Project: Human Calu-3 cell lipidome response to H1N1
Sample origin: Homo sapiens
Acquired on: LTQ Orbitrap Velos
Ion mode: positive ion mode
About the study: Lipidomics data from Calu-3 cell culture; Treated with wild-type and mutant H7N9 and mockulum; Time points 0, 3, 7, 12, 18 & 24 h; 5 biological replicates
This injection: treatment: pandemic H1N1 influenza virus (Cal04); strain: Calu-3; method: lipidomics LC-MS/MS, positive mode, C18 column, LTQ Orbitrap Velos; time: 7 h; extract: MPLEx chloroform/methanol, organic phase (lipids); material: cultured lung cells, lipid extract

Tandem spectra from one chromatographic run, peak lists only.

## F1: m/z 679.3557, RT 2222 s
mass/charge & intensity \\
662.495 & 999 \\
661.242 & 608 \\
635.152 & 204 \\
621.509 & 603 \\
620.763 & 118 \\
619.086 & 115 \\
594.639 & 96 \\
591.365 & 119 \\
574.590 & 99 \\
548.317 & 74 \\
543.472 & 169 \\
496.920 & 85 \\
493.807 & 106 \\
390.263 & 69 \\
365.403 & 101 \\
359.330 & 83 \\
354.128 & 124 \\
184.131 & 217 \\

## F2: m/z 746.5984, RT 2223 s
mass/charge & intensity \\
738.006 & 34 \\
729.372 & 117 \\
728.499 & 104 \\
727.878 & 36 \\
686.132 & 33 \\
661.192 & 59 \\
605.582 & 164 \\
547.473 & 64 \\
184.019 & 999 \\

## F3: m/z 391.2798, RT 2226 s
mass/charge & intensity \\
279.084 & 999 \\
261.018 & 188 \\
166.945 & 164 \\
148.963 & 851 \\
113.073 & 255 \\
71.096 & 71 \\

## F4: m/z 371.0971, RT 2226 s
mass/charge & intensity \\
355.065 & 322 \\
329.003 & 38 \\
310.993 & 59 \\
299.057 & 36 \\
285.006 & 563 \\
268.946 & 69 \\
266.995 & 124 \\
195.033 & 999 \\
116.967 & 232 \\
111.043 & 35 \\

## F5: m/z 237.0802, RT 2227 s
mass/charge & intensity \\
237.080 & 69 \\
195.033 & 999 \\
134.977 & 100 \\
116.967 & 797 \\

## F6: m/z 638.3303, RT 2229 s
mass/charge & intensity \\
621.306 & 102 \\
582.238 & 999 \\
581.232 & 109 \\
526.176 & 770 \\
525.173 & 256 \\
470.113 & 162 \\
469.112 & 85 \\
394.085 & 404 \\
393.082 & 471 \\
377.086 & 62 \\
339.322 & 60 \\
338.022 & 257 \\
337.019 & 443 \\
311.294 & 72 \\
296.108 & 39 \\
283.259 & 97 \\
184.070 & 85 \\
147.115 & 114 \\

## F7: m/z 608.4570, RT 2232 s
mass/charge & intensity \\
591.442 & 161 \\
590.394 & 146 \\
183.992 & 999 \\

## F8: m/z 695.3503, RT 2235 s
mass/charge & intensity \\
686.498 & 246 \\
678.349 & 315 \\
677.595 & 999 \\
676.750 & 144 \\
660.527 & 253 \\
659.335 & 162 \\
656.657 & 155 \\
637.403 & 364 \\
636.532 & 262 \\
635.367 & 223 \\
633.966 & 235 \\
622.528 & 147 \\
615.355 & 149 \\
597.628 & 394 \\
590.223 & 142 \\
581.417 & 161 \\
575.319 & 287 \\
184.122 & 324 \\

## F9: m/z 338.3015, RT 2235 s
mass/charge & intensity \\
321.310 & 655 \\
303.300 & 999 \\
296.141 & 439 \\
288.197 & 277 \\
271.701 & 280 \\
268.266 & 354 \\
229.921 & 445 \\
190.168 & 245 \\
167.029 & 244 \\
157.148 & 291 \\
128.951 & 473 \\
123.115 & 533 \\
114.090 & 435 \\
111.116 & 475 \\
111.080 & 326 \\
109.100 & 739 \\
97.100 & 410 \\
95.085 & 467 \\

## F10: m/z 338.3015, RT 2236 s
mass/charge & intensity \\
321.286 & 999 \\
320.281 & 118 \\
303.327 & 118 \\
289.283 & 93 \\

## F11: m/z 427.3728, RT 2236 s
mass/charge & intensity \\
427.368 & 36 \\
409.381 & 30 \\
269.207 & 64 \\
147.063 & 94 \\
129.053 & 731 \\
111.043 & 999 \\
101.059 & 483 \\

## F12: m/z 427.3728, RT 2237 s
mass/charge & intensity \\
410.270 & 39 \\
409.280 & 71 \\
367.217 & 34 \\
287.157 & 230 \\
269.135 & 999 \\
128.944 & 125 \\
111.031 & 37 \\

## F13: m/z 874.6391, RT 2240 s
mass/charge & intensity \\
865.641 & 70 \\
856.770 & 332 \\
855.987 & 59 \\
847.419 & 38 \\
839.594 & 38 \\
838.828 & 35 \\
836.634 & 45 \\
830.930 & 32 \\
819.288 & 31 \\
815.694 & 210 \\
814.798 & 54 \\
811.496 & 66 \\
789.517 & 79 \\
787.595 & 174 \\
734.044 & 38 \\
706.673 & 40 \\
689.614 & 999 \\
478.346 & 41 \\

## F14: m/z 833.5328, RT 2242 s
mass/charge & intensity \\
746.470 & 190 \\
650.517 & 39 \\
268.053 & 45 \\
219.172 & 120 \\
185.075 & 119 \\
184.071 & 999 \\
124.998 & 48 \\

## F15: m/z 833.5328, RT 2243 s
mass/charge & intensity \\
816.585 & 423 \\
815.624 & 911 \\
806.039 & 152 \\
798.663 & 159 \\
793.716 & 151 \\
787.577 & 121 \\
774.440 & 322 \\
770.492 & 154 \\
749.104 & 228 \\
747.669 & 163 \\
746.514 & 999 \\
704.348 & 156 \\
686.852 & 133 \\
648.057 & 191 \\
592.359 & 203 \\
430.147 & 131 \\
424.114 & 122 \\
184.076 & 177 \\

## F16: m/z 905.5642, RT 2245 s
mass/charge & intensity \\
905.556 & 999 \\
888.645 & 376 \\
887.627 & 722 \\
873.467 & 326 \\
861.946 & 137 \\
861.340 & 277 \\
847.245 & 516 \\
845.560 & 421 \\
820.605 & 488 \\
818.662 & 309 \\
720.866 & 126 \\
717.451 & 177 \\
701.205 & 150 \\
660.562 & 181 \\
645.511 & 413 \\
641.456 & 146 \\
437.238 & 175 \\
421.006 & 162 \\

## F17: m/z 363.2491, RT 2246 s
mass/charge & intensity \\
322.848 & 134 \\
312.815 & 56 \\
251.043 & 115 \\
231.917 & 98 \\
184.138 & 60 \\
169.205 & 64 \\
149.131 & 56 \\
149.021 & 999 \\
140.927 & 51 \\
135.114 & 58 \\
128.952 & 53 \\
109.100 & 118 \\
105.129 & 48 \\
95.084 & 48 \\

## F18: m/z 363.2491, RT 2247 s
mass/charge & intensity \\
346.297 & 83 \\
345.286 & 274 \\
321.276 & 68 \\
319.152 & 41 \\
305.130 & 36 \\
303.192 & 76 \\
265.162 & 249 \\
247.069 & 999 \\
246.291 & 49 \\
195.186 & 38 \\
148.994 & 291 \\
99.099 & 316 \\

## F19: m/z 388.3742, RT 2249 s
mass/charge & intensity \\
367.262 & 251 \\
346.185 & 304 \\
335.136 & 220 \\
329.954 & 337 \\
296.329 & 999 \\
222.910 & 215 \\
137.931 & 219 \\
133.084 & 835 \\
119.085 & 396 \\
112.899 & 229 \\
91.053 & 832 \\

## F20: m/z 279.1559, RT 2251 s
mass/charge & intensity \\
261.217 & 164 \\
201.043 & 136 \\
149.022 & 999 \\
123.079 & 83 \\
121.100 & 155 \\
109.100 & 141 \\
95.084 & 144 \\

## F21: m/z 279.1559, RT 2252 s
mass/charge & intensity \\
262.218 & 77 \\
261.145 & 310 \\
243.186 & 79 \\
223.001 & 30 \\
221.100 & 33 \\
219.100 & 104 \\
205.057 & 999 \\
203.135 & 49 \\
181.102 & 65 \\
167.005 & 66 \\
149.073 & 225 \\
123.029 & 37 \\

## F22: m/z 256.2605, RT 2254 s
mass/charge & intensity \\
239.051 & 419 \\
238.215 & 999 \\
220.142 & 214 \\
215.046 & 86 \\
214.116 & 49 \\
198.889 & 30 \\
197.197 & 65 \\
196.236 & 183 \\
186.118 & 35 \\
179.016 & 38 \\
173.179 & 35 \\
157.048 & 49 \\
137.155 & 43 \\
128.087 & 30 \\

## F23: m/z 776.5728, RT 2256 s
mass/charge & intensity \\
760.286 & 97 \\
759.208 & 210 \\
758.462 & 505 \\
718.445 & 88 \\
717.648 & 171 \\
714.283 & 59 \\
691.450 & 102 \\
688.568 & 68 \\
683.638 & 83 \\
674.463 & 86 \\
629.540 & 107 \\
591.617 & 603 \\
539.438 & 60 \\
523.682 & 64 \\
489.352 & 68 \\
449.403 & 57 \\
312.260 & 83 \\
184.072 & 999 \\

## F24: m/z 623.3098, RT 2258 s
mass/charge & intensity \\
623.309 & 999 \\
567.244 & 7 \\
511.184 & 5 \\
435.154 & 114 \\
434.151 & 111 \\
433.148 & 40 \\
379.093 & 11 \\
378.090 & 17 \\
377.087 & 8 \\
322.028 & 7 \\
321.026 & 6 \\
296.109 & 7 \\
295.105 & 6 \\
244.994 & 15 \\
239.042 & 5 \\
189.161 & 6 \\
148.118 & 13 \\
147.115 & 17 \\

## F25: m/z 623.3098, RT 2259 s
mass/charge & intensity \\
567.265 & 999 \\
566.301 & 223 \\
511.215 & 405 \\
510.222 & 175 \\
454.229 & 50 \\
435.143 & 388 \\
434.241 & 399 \\
433.142 & 91 \\
379.161 & 62 \\
378.162 & 46 \\
337.242 & 52 \\
336.194 & 116 \\
296.158 & 53 \\
280.211 & 54 \\
279.149 & 47 \\
273.202 & 79 \\
272.171 & 145 \\
241.175 & 54 \\

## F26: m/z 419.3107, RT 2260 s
mass/charge & intensity \\
402.214 & 114 \\
401.349 & 188 \\
359.212 & 49 \\
334.077 & 39 \\
293.154 & 999 \\
279.192 & 123 \\
275.067 & 965 \\
261.169 & 75 \\
167.005 & 62 \\
149.071 & 82 \\
141.136 & 85 \\
127.075 & 774 \\

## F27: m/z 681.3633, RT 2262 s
mass/charge & intensity \\
672.497 & 147 \\
664.437 & 121 \\
663.525 & 408 \\
653.463 & 224 \\
649.812 & 105 \\
646.501 & 117 \\
637.146 & 150 \\
635.545 & 171 \\
625.506 & 130 \\
624.468 & 105 \\
623.380 & 123 \\
622.466 & 291 \\
621.326 & 999 \\
605.489 & 198 \\
535.999 & 116 \\
494.079 & 108 \\
425.140 & 107 \\
184.069 & 162 \\

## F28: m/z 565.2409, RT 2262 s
mass/charge & intensity \\
565.240 & 494 \\
509.178 & 999 \\
453.117 & 643 \\
397.055 & 128 \\
377.087 & 160 \\
335.173 & 325 \\
297.121 & 95 \\
279.111 & 756 \\
271.202 & 573 \\
243.171 & 98 \\
241.059 & 92 \\
223.049 & 779 \\
215.140 & 436 \\
213.161 & 103 \\
205.038 & 41 \\
193.039 & 90 \\
175.013 & 46 \\
159.078 & 164 \\

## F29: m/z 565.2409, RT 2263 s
mass/charge & intensity \\
509.176 & 999 \\
453.171 & 63 \\
335.162 & 162 \\
279.011 & 61 \\
271.196 & 79 \\
241.131 & 38 \\
215.154 & 39 \\

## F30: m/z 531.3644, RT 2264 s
mass/charge & intensity \\
522.214 & 145 \\
514.454 & 59 \\
513.199 & 999 \\
489.207 & 48 \\
488.332 & 273 \\
484.292 & 79 \\
475.464 & 68 \\
471.169 & 140 \\
468.276 & 51 \\
446.136 & 79 \\
433.328 & 137 \\
420.289 & 92 \\
387.020 & 108 \\
313.195 & 124 \\
299.057 & 118 \\
295.195 & 101 \\
271.096 & 80 \\
247.017 & 51 \\

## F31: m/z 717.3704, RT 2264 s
mass/charge & intensity \\
482.187 & 66 \\
263.097 & 36 \\
220.093 & 33 \\
219.171 & 999 \\
217.155 & 290 \\
185.075 & 63 \\
184.071 & 773 \\
179.104 & 48 \\
177.088 & 56 \\
171.135 & 45 \\
163.110 & 107 \\
161.093 & 37 \\
115.074 & 92 \\
97.075 & 45 \\

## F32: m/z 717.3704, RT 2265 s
mass/charge & intensity \\
699.129 & 999 \\
690.365 & 453 \\
681.437 & 416 \\
673.339 & 301 \\
663.988 & 299 \\
661.565 & 584 \\
660.336 & 476 \\
659.166 & 587 \\
656.625 & 485 \\
621.819 & 382 \\
619.613 & 594 \\
522.214 & 452 \\
516.380 & 399 \\
503.363 & 357 \\
482.196 & 325 \\
481.172 & 587 \\
390.383 & 298 \\
184.038 & 398 \\

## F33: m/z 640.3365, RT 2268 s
mass/charge & intensity \\
623.379 & 999 \\
622.395 & 157 \\
596.241 & 36 \\
584.435 & 153 \\
583.705 & 34 \\
582.644 & 52 \\
577.220 & 30 \\
544.377 & 34 \\

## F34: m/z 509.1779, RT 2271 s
mass/charge & intensity \\
509.179 & 374 \\
453.117 & 494 \\
397.055 & 172 \\
297.122 & 120 \\
279.111 & 255 \\
241.059 & 154 \\
223.049 & 999 \\
175.013 & 37 \\

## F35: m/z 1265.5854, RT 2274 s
mass/charge & intensity \\
645.389 & 575 \\
644.326 & 999 \\
643.307 & 590 \\

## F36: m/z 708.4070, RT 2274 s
mass/charge & intensity \\
706.302 & 944 \\
690.106 & 516 \\
672.771 & 390 \\
585.260 & 225 \\
543.130 & 395 \\
497.410 & 651 \\
466.450 & 225 \\
393.072 & 328 \\
385.154 & 999 \\
184.125 & 581 \\

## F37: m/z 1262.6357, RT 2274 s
mass/charge & intensity \\
957.836 & 55 \\
952.559 & 686 \\
951.936 & 999 \\
950.972 & 78 \\
945.497 & 229 \\
869.497 & 229 \\
833.340 & 156 \\
775.478 & 87 \\

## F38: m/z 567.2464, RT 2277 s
mass/charge & intensity \\
567.246 & 999 \\
511.183 & 394 \\
510.182 & 82 \\
455.122 & 213 \\
454.121 & 124 \\
379.092 & 185 \\
378.091 & 176 \\
377.085 & 61 \\
281.117 & 87 \\
280.114 & 153 \\
279.112 & 106 \\
273.209 & 90 \\
272.205 & 95 \\
271.202 & 97 \\
224.052 & 144 \\
223.049 & 158 \\
216.144 & 103 \\
215.139 & 99 \\

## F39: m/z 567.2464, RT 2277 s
mass/charge & intensity \\
511.214 & 999 \\
510.181 & 257 \\
455.243 & 55 \\
454.075 & 38 \\
378.072 & 35 \\
377.138 & 36 \\
337.187 & 93 \\
336.194 & 73 \\
335.162 & 31 \\
273.296 & 32 \\
272.203 & 41 \\
271.276 & 32 \\
215.217 & 37 \\

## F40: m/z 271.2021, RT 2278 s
mass/charge & intensity \\
215.091 & 999 \\
213.136 & 116 \\
211.184 & 57 \\
187.086 & 47 \\
159.058 & 498 \\
138.156 & 74 \\
135.150 & 34 \\

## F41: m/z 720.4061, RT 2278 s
mass/charge & intensity \\
702.623 & 852 \\
678.115 & 442 \\
677.262 & 152 \\
664.252 & 664 \\
662.340 & 234 \\
660.420 & 431 \\
630.302 & 316 \\
622.544 & 149 \\
621.439 & 506 \\
601.704 & 125 \\
596.596 & 186 \\
587.564 & 253 \\
579.433 & 135 \\
533.455 & 177 \\
481.195 & 294 \\
441.355 & 234 \\
326.098 & 201 \\
184.082 & 999 \\

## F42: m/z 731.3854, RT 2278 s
mass/charge & intensity \\
643.285 & 189 \\
588.984 & 33 \\
509.163 & 64 \\
185.074 & 82 \\
184.071 & 999 \\
111.090 & 79 \\
111.054 & 64 \\

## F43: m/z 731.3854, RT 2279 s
mass/charge & intensity \\
713.517 & 659 \\
705.170 & 92 \\
699.785 & 400 \\
695.885 & 214 \\
686.636 & 242 \\
672.257 & 128 \\
643.457 & 302 \\
556.383 & 632 \\
513.409 & 233 \\
451.331 & 140 \\
441.173 & 427 \\
409.206 & 152 \\
314.306 & 291 \\
264.032 & 223 \\
197.168 & 108 \\
185.195 & 172 \\
184.064 & 999 \\

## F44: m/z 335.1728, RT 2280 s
mass/charge & intensity \\
281.118 & 49 \\
279.127 & 999 \\
277.165 & 51 \\
271.203 & 358 \\
243.136 & 398 \\
231.214 & 41 \\
222.986 & 165 \\
215.191 & 74 \\
213.164 & 57 \\
205.060 & 37 \\

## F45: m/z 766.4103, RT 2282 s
mass/charge & intensity \\
683.225 & 40 \\
510.163 & 33 \\
184.071 & 913 \\
146.116 & 294 \\
128.105 & 999 \\
124.998 & 38 \\

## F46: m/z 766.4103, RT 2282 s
mass/charge & intensity \\
753.343 & 875 \\
711.391 & 255 \\
707.626 & 631 \\
539.220 & 258 \\
521.933 & 999 \\
383.128 & 246 \\

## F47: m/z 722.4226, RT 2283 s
mass/charge & intensity \\
185.074 & 161 \\
184.071 & 999 \\
102.127 & 288 \\
102.090 & 400 \\
101.114 & 201 \\
100.111 & 706 \\

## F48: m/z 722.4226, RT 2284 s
mass/charge & intensity \\
704.549 & 312 \\
703.151 & 213 \\
699.402 & 284 \\
665.232 & 387 \\
660.157 & 370 \\
659.410 & 999 \\
623.415 & 399 \\
598.632 & 219 \\
597.400 & 168 \\
539.435 & 425 \\
501.372 & 247 \\
490.682 & 326 \\
468.290 & 406 \\
378.177 & 246 \\
327.334 & 231 \\
215.188 & 494 \\
183.971 & 934 \\
153.115 & 233 \\

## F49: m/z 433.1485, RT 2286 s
mass/charge & intensity \\
378.182 & 43 \\
377.079 & 999 \\
320.989 & 427 \\
279.157 & 211 \\
245.016 & 135 \\
223.011 & 97 \\
215.140 & 93 \\
205.174 & 43 \\

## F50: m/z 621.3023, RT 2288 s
mass/charge & intensity \\
621.302 & 999 \\
565.240 & 51 \\
509.178 & 366 \\
453.117 & 161 \\
433.149 & 269 \\
397.055 & 24 \\
377.087 & 33 \\
335.173 & 115 \\
279.111 & 211 \\
271.202 & 205 \\
244.994 & 22 \\
243.171 & 42 \\
223.049 & 152 \\
215.140 & 117 \\
213.161 & 44 \\
193.039 & 30 \\
159.078 & 33 \\
147.115 & 35 \\

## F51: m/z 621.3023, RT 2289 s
mass/charge & intensity \\
621.301 & 300 \\
565.217 & 999 \\
509.172 & 398 \\
453.152 & 37 \\
433.159 & 103 \\
335.159 & 172 \\
279.085 & 54 \\
271.165 & 132 \\
241.159 & 69 \\
215.102 & 33 \\

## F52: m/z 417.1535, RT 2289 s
mass/charge & intensity \\
417.153 & 999 \\
361.092 & 107 \\
305.030 & 49 \\
279.111 & 40 \\
271.202 & 8 \\
228.999 & 170 \\
223.049 & 40 \\
215.140 & 31 \\
215.080 & 9 \\
210.989 & 19 \\
189.161 & 22 \\
165.029 & 45 \\
161.130 & 12 \\
159.078 & 10 \\
159.019 & 10 \\
147.115 & 116 \\
147.019 & 48 \\
117.009 & 24 \\

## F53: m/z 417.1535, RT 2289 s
mass/charge & intensity \\
371.224 & 36 \\
361.126 & 999 \\
281.295 & 62 \\
229.034 & 71 \\

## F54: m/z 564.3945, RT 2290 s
mass/charge & intensity \\
553.894 & 66 \\
509.176 & 999 \\
453.115 & 512 \\
442.042 & 76 \\
423.377 & 665 \\
389.426 & 70 \\
377.087 & 578 \\
349.340 & 73 \\
341.800 & 72 \\
335.173 & 104 \\
279.110 & 515 \\
271.202 & 167 \\
243.168 & 92 \\
223.049 & 316 \\
215.140 & 267 \\
171.170 & 64 \\
160.177 & 59 \\
104.106 & 61 \\

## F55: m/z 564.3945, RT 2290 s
mass/charge & intensity \\
546.401 & 616 \\
509.191 & 999 \\
503.404 & 47 \\
453.187 & 46 \\
423.432 & 185 \\
335.228 & 81 \\
279.122 & 41 \\
271.311 & 32 \\

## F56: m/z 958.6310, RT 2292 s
mass/charge & intensity \\
945.483 & 557 \\
941.903 & 999 \\
940.677 & 545 \\
939.663 & 309 \\
928.615 & 289 \\
926.209 & 325 \\
916.747 & 223 \\
901.710 & 358 \\
897.411 & 725 \\
873.421 & 449 \\
870.367 & 627 \\
794.569 & 214 \\
721.420 & 394 \\
683.512 & 297 \\
621.299 & 307 \\
613.386 & 678 \\
419.969 & 286 \\
338.179 & 658 \\

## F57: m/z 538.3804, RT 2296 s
mass/charge & intensity \\
521.265 & 49 \\
520.339 & 999 \\
497.058 & 31 \\
477.461 & 57 \\
397.456 & 363 \\

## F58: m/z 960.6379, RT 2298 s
mass/charge & intensity \\
942.783 & 584 \\
941.669 & 664 \\
930.793 & 378 \\
902.513 & 162 \\
900.544 & 591 \\
899.009 & 215 \\
897.722 & 152 \\
874.675 & 259 \\
873.456 & 241 \\
864.286 & 248 \\
840.878 & 304 \\
752.449 & 156 \\
644.409 & 197 \\
622.327 & 999 \\
565.322 & 305 \\
519.332 & 258 \\
364.316 & 183 \\
339.915 & 206 \\

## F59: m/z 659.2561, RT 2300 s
mass/charge & intensity \\
650.699 & 182 \\
642.536 & 424 \\
641.309 & 408 \\
603.666 & 161 \\
603.028 & 123 \\
599.290 & 176 \\
585.612 & 412 \\
567.535 & 117 \\
560.500 & 169 \\
473.476 & 119 \\
377.403 & 439 \\
375.416 & 153 \\
341.349 & 178 \\
321.200 & 999 \\
265.323 & 417 \\
247.221 & 224 \\
207.994 & 135 \\
146.107 & 131 \\

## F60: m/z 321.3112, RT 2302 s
mass/charge & intensity \\
321.311 & 999 \\
303.301 & 186 \\
241.059 & 21 \\
223.049 & 47 \\
163.146 & 22 \\
151.146 & 19 \\
149.131 & 44 \\
147.019 & 24 \\
137.131 & 34 \\
135.115 & 60 \\
125.131 & 28 \\
123.115 & 60 \\
121.100 & 40 \\
111.116 & 78 \\
111.079 & 21 \\
109.100 & 97 \\
97.100 & 115 \\
95.084 & 100 \\

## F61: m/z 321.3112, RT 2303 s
mass/charge & intensity \\
303.343 & 999 \\
223.005 & 104 \\
221.196 & 31 \\
210.985 & 39 \\
208.855 & 36 \\
163.032 & 42 \\
137.172 & 66 \\
135.045 & 71 \\
123.027 & 65 \\
113.154 & 58 \\
99.109 & 47 \\
95.111 & 39 \\
71.102 & 38 \\

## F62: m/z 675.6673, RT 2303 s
mass/charge & intensity \\
659.769 & 207 \\
658.479 & 493 \\
657.485 & 294 \\
650.595 & 277 \\
619.075 & 223 \\
605.203 & 59 \\
598.360 & 175 \\
589.741 & 168 \\
577.644 & 145 \\
520.483 & 136 \\
474.223 & 118 \\
441.087 & 172 \\
392.328 & 171 \\
376.294 & 268 \\
338.315 & 999 \\
291.116 & 68 \\
241.203 & 49 \\
184.021 & 125 \\

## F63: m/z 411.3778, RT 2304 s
mass/charge & intensity \\
376.281 & 639 \\
369.194 & 265 \\
354.996 & 999 \\
353.089 & 201 \\
345.074 & 95 \\
327.175 & 335 \\
322.316 & 353 \\
245.205 & 585 \\
216.853 & 136 \\
176.045 & 162 \\
169.033 & 310 \\
109.003 & 117 \\

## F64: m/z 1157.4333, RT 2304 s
mass/charge & intensity \\
1101.368 & 204 \\
685.221 & 999 \\
684.226 & 168 \\
683.220 & 91 \\
669.185 & 31 \\
481.072 & 65 \\

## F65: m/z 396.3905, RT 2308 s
mass/charge & intensity \\
241.059 & 325 \\
239.044 & 49 \\
223.049 & 999 \\
205.038 & 52 \\
195.054 & 36 \\
175.013 & 73 \\
159.078 & 110 \\
147.019 & 35 \\
143.084 & 43 \\
141.068 & 32 \\

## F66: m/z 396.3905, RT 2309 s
mass/charge & intensity \\
378.969 & 128 \\
369.425 & 38 \\
337.148 & 93 \\
310.929 & 32 \\
303.082 & 61 \\
298.286 & 39 \\
265.224 & 71 \\
257.110 & 38 \\
241.173 & 197 \\
230.127 & 46 \\
223.061 & 999 \\
205.026 & 43 \\
197.038 & 63 \\
174.952 & 99 \\
171.993 & 66 \\
159.125 & 73 \\
158.165 & 46 \\
129.071 & 57 \\

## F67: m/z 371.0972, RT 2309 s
mass/charge & intensity \\
355.065 & 151 \\
325.325 & 36 \\
299.057 & 70 \\
285.006 & 877 \\
281.047 & 53 \\
268.973 & 48 \\
268.946 & 80 \\
266.996 & 183 \\
195.033 & 999 \\
149.043 & 52 \\
118.982 & 32 \\
116.967 & 457 \\
111.043 & 35 \\

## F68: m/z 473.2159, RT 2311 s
mass/charge & intensity \\
473.214 & 999 \\
417.213 & 50 \\
417.153 & 875 \\
387.143 & 31 \\
361.185 & 52 \\
361.092 & 238 \\
305.030 & 111 \\
228.999 & 166 \\
215.081 & 34 \\
210.989 & 69 \\
165.029 & 214 \\
159.018 & 35 \\
147.115 & 63 \\
147.019 & 261 \\
117.009 & 137 \\

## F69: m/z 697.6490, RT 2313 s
mass/charge & intensity \\
680.468 & 383 \\
679.296 & 274 \\
666.837 & 70 \\
655.231 & 98 \\
641.126 & 250 \\
638.439 & 104 \\
637.656 & 138 \\
636.208 & 97 \\
622.408 & 68 \\
612.343 & 46 \\
599.564 & 999 \\
585.037 & 45 \\
577.698 & 165 \\
562.415 & 39 \\
480.707 & 88 \\
473.306 & 43 \\
388.791 & 64 \\
184.099 & 41 \\

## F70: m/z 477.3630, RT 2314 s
mass/charge & intensity \\
468.536 & 208 \\
460.219 & 999 \\
459.489 & 654 \\
450.934 & 108 \\
442.438 & 160 \\
435.738 & 183 \\
434.254 & 115 \\
432.344 & 189 \\
421.138 & 196 \\
419.181 & 265 \\
418.223 & 173 \\
417.253 & 336 \\
407.113 & 273 \\
389.335 & 158 \\
367.346 & 145 \\
329.175 & 113 \\
327.159 & 110 \\
311.005 & 143 \\

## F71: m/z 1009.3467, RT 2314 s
mass/charge & intensity \\
897.220 & 999 \\
896.221 & 67 \\
645.094 & 33 \\
499.083 & 86 \\
481.072 & 839 \\
480.078 & 114 \\
479.074 & 101 \\
465.041 & 71 \\
317.051 & 41 \\

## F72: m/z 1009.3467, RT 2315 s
mass/charge & intensity \\
954.056 & 39 \\
953.302 & 999 \\
952.386 & 142 \\
897.229 & 258 \\
896.326 & 46 \\

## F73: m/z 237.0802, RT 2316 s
mass/charge & intensity \\
237.080 & 67 \\
195.034 & 999 \\
134.977 & 102 \\
116.967 & 774 \\

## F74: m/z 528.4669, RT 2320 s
mass/charge & intensity \\
520.367 & 177 \\
517.118 & 91 \\
511.419 & 999 \\
510.351 & 575 \\
502.765 & 133 \\
500.806 & 64 \\
493.478 & 124 \\
492.441 & 81 \\
484.249 & 92 \\
470.476 & 285 \\
468.886 & 94 \\
454.371 & 106 \\
453.119 & 67 \\
443.243 & 241 \\
432.458 & 72 \\
430.246 & 67 \\
397.179 & 157 \\
353.381 & 87 \\
